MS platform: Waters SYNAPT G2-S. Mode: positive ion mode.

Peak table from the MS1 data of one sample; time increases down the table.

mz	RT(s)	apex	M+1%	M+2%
290.074	794	1.4e3	-	-
164.128	794	1.3e3	-	-
264.844	794	1.2e3	-	-
139.915	794	1.1e3	-	-
405.172	794	1.0e3	-	-
110.072	794	9.6e2	-	-
162.103	794	9.4e2	-	-
109.076	794	9.2e2	-	-
177.114	794	8.1e2	-	-
479.849	794	7.5e2	-	-
616.809	794	6.7e2	-	-
290.847	794	6.1e2	-	-
411.862	794	6.1e2	-	-
740.746	794	5.2e2	-	-
123.941	794	5.2e2	-	-
291.862	794	5.0e2	-	-
249.048	794	4.1e2	-	-
435.167	794	3.7e2	-	-
445.166	794	3.6e2	-	-
358.835	794	3.2e2	-	-
213.113	798	2.2e3	-	-
248.870	798	2.0e3	-	-
276.871	798	1.7e3	-	-
494.810	798	1.6e3	-	-
124.923	798	1.2e3	-	-
112.896	798	1.2e3	-	-
206.886	798	1.2e3	-	-
403.110	798	1.1e3	-	-
480.832	798	1.0e3	-	-
412.845	798	1.0e3	-	-
824.710	798	9.2e2	-	-
672.765	798	8.9e2	-	-
714.746	798	8.6e2	-	-
767.771	798	7.8e2	-	-
520.818	798	7.3e2	-	-
114.894	798	7.3e2	-	-
768.756	798	6.5e2	-	-
756.725	798	6.3e2	-	-
548.822	798	6.1e2	-	-
266.842	798	6.0e2	-	-
341.266	798	5.6e2	-	-
108.081	798	5.3e2	-	-
206.139	798	4.8e2	-	-
133.077	798	4.4e2	-	-
611.187	798	4.4e2	-	-
154.098	798	4.4e2	-	-
536.790	798	4.3e2	-	-
227.128	798	4.2e2	-	-
179.118	798	3.8e2	-	-
244.925	803	1.8e3	-	-
166.097	803	1.6e3	-	-
255.121	803	5.8e2	-	-
133.064	806	1.3e3	-	-
144.992	811	1.5e3	-	-
225.911	811	1.4e3	-	-
197.916	811	1.4e3	-	-
127.956	811	5.8e2	-	-
132.955	811	5.5e2	-	-
259.868	811	5.1e2	-	-
109.960	811	4.6e2	-	-
258.862	814	1.1e3	-	-
115.979	814	7.1e2	-	-
242.892	814	4.5e2	-	-
202.895	814	4.2e2	-	-
279.863	819	1.3e3	-	-
325.866	819	5.2e2	-	-
160.964	819	5.2e2	-	-
127.978	819	4.3e2	-	-
112.980	819	3.6e2	-	-
111.969	823	1.6e3	-	-
201.887	823	1.6e3	-	-
246.862	823	1.1e3	-	-
258.886	823	9.5e2	-	-
149.955	823	7.1e2	-	-
196.410	823	6.9e2	-	-
100.932	823	6.2e2	-	-
146.952	823	5.7e2	-	-
150.913	823	4.9e2	-	-
348.887	823	4.7e2	-	-
187.405	823	4.6e2	-	-
145.469	823	3.8e2	-	-
237.865	823	3.7e2	-	-
280.096	823	2.8e2	-	-
225.901	823	2.2e2	-	-
131.951	826	2.0e3	-	-
124.956	826	1.6e3	-	-
247.892	826	1.6e3	-	-
135.992	826	1.3e3	-	-
392.814	826	1.3e3	30	-
145.930	826	1.1e3	-	-
276.885	826	9.0e2	-	-
192.923	826	8.6e2	-	-
219.898	826	7.4e2	-	-
280.866	826	5.8e2	-	-
396.790	826	5.7e2	-	-
136.463	826	5.2e2	-	-
128.952	826	4.9e2	-	-
295.837	826	4.7e2	-	-
226.394	826	4.3e2	-	-
115.940	826	3.5e2	-	-
124.977	826	3.4e2	-	-
389.814	826	3.4e2	-	-
127.458	826	3.2e2	-	-
153.920	826	3.1e2	-	-
408.853	826	2.8e2	-	-
363.787	826	2.8e2	-	-
297.877	826	2.8e2	-	-
451.788	826	1.6e2	-	-
303.883	831	1.7e3	16	-
411.755	831	1.6e3	27	14
275.887	831	1.5e3	-	-
197.909	831	1.3e3	-	-
234.862	831	1.2e3	-	-
193.917	831	1.1e3	-	-
218.868	831	1.0e3	-	-
217.860	831	8.7e2	-	-
219.897	831	8.5e2	-	-
453.783	831	7.7e2	-	-
219.930	831	7.6e2	-	-
186.957	831	7.0e2	-	-
185.892	831	6.0e2	-	-
375.850	831	6.0e2	-	-
260.861	831	5.7e2	-	-
240.390	831	5.2e2	-	-
177.902	831	5.0e2	-	-
234.943	831	4.4e2	-	-
216.933	831	4.1e2	-	-
171.418	831	3.7e2	-	-
165.922	831	3.6e2	-	-
110.961	831	3.5e2	-	-
408.786	831	3.2e2	-	-
277.892	831	3.2e2	-	-
233.878	831	3.0e2	-	-
311.840	831	2.9e2	-	-
183.957	831	2.8e2	-	-
110.977	831	2.6e2	-	-
409.761	831	2.5e2	-	-
445.800	831	2.4e2	-	-
245.868	831	1.9e2	-	-
237.870	831	1.9e2	-	-
309.863	831	1.5e2	-	-
213.923	834	1.4e3	-	-
149.907	834	9.6e2	-	-
116.951	834	7.8e2	-	-
172.862	834	7.2e2	-	-
139.964	834	7.0e2	-	-
367.827	834	6.9e2	-	-
414.270	834	4.5e2	-	-
325.872	834	4.0e2	-	-
149.928	834	4.0e2	-	-
265.865	834	3.3e2	-	-
174.878	834	3.1e2	-	-
326.866	834	2.5e2	-	-
217.895	834	2.4e2	-	-
156.994	834	2.1e2	-	-
190.873	834	2.0e2	-	-
195.931	834	1.8e2	-	-
188.938	839	8.8e2	-	-
322.888	839	7.0e2	-	-
367.822	839	5.3e2	-	-
193.950	839	4.2e2	-	-
114.959	839	3.6e2	-	-
211.931	839	3.3e2	-	-
280.871	839	2.6e2	-	-
372.807	839	2.2e2	-	-
244.869	839	2.0e2	-	-
232.868	839	1.9e2	-	-
116.927	839	1.9e2	-	-
255.944	842	5.3e2	-	-
375.855	842	4.4e2	-	-
206.947	842	3.5e2	-	-
445.806	842	3.4e2	-	-
263.871	842	2.9e2	-	-
277.882	842	2.2e2	-	-
226.965	842	1.8e2	-	-
216.872	842	1.8e2	-	-
192.930	847	5.3e2	-	-
130.978	847	3.2e2	-	-
168.924	847	2.2e2	-	-
153.911	850	4.1e2	-	-
131.962	850	4.0e2	-	-
149.023	850	1.9e2	-	-
394.853	850	1.7e2	-	-
179.990	854	2.3e2	-	-
266.915	858	4.6e2	-	-
210.929	858	3.9e2	-	-
220.925	858	3.3e2	-	-
252.898	858	2.6e2	-	-
113.954	858	1.1e2	-	-
258.883	862	3.5e2	-	-
274.888	862	2.5e2	-	-
234.933	862	2.2e2	-	-
369.832	862	2.1e2	-	-
207.947	862	1.5e2	-	-
307.939	862	9.1e1	-	-
251.911	866	1.7e2	-	-
173.961	870	2.1e2	-	-
367.891	870	1.3e2	-	-
248.961	870	1.2e2	-	-
